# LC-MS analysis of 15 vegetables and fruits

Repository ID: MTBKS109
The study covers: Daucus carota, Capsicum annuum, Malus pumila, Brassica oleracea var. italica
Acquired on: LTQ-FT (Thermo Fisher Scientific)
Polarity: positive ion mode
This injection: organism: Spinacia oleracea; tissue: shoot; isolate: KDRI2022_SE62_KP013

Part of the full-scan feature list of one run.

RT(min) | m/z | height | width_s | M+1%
95.01 | 635.466 | 2.9e4 | 19 | -
95.01 | 655.381 | 1.9e4 | 42 | 49
95.08 | 1043.704 | 1.3e5 | 48 | 59
95.08 | 544.339 | 1.7e4 | 95 | 37
95.14 | 335.258 | 1.7e5 | 27 | 23
95.14 | 261.221 | 1.3e5 | 27 | 19
95.14 | 834.640 | 1.0e5 | 36 | 51
95.14 | 661.521 | 1.0e5 | 27 | 47
95.14 | 600.332 | 5.2e4 | 53 | 33
95.14 | 675.747 | 3.0e4 | 561 | -
95.14 | 279.232 | 2.9e4 | 36 | -
95.14 | 843.094 | 2.1e4 | 70 | -
95.14 | 962.249 | 1.4e4 | 37 | -
95.23 | 959.831 | 3.8e4 | 23 | 69
95.23 | 750.202 | 2.3e4 | 136 | -
95.23 | 657.413 | 1.9e4 | 30 | -
95.23 | 725.519 | 1.9e4 | 31 | 57
95.23 | 748.640 | 1.7e4 | 120 | -
95.23 | 671.961 | 1.6e4 | 108 | -
95.32 | 673.385 | 3.2e4 | 37 | 42
95.32 | 604.440 | 1.7e4 | 38 | -
95.40 | 590.427 | 1.0e5 | 38 | 37
95.40 | 573.400 | 3.1e4 | 38 | 35
95.40 | 801.329 | 2.9e4 | 25 | 49
95.40 | 611.356 | 2.6e4 | 34 | 38
95.64 | 635.426 | 3.3e4 | 61 | 43
95.71 | 383.259 | 7.2e4 | 25 | 27
95.71 | 707.377 | 4.0e4 | 50 | 36
95.71 | 529.374 | 3.1e4 | 37 | 42
95.71 | 633.406 | 1.8e4 | 37 | -
95.77 | 546.400 | 8.4e4 | 34 | 31
95.77 | 567.329 | 2.3e4 | 34 | -
95.77 | 687.451 | 1.8e4 | 27 | -
95.77 | 560.415 | 1.8e4 | 50 | -
95.92 | 619.431 | 4.6e4 | 41 | -
95.92 | 601.424 | 2.4e4 | 45 | 53
95.92 | 664.442 | 1.8e4 | 32 | -
95.92 | 647.415 | 1.7e4 | 23 | -
96.10 | 502.374 | 5.2e4 | 36 | 32
96.10 | 485.347 | 2.9e4 | 36 | 29
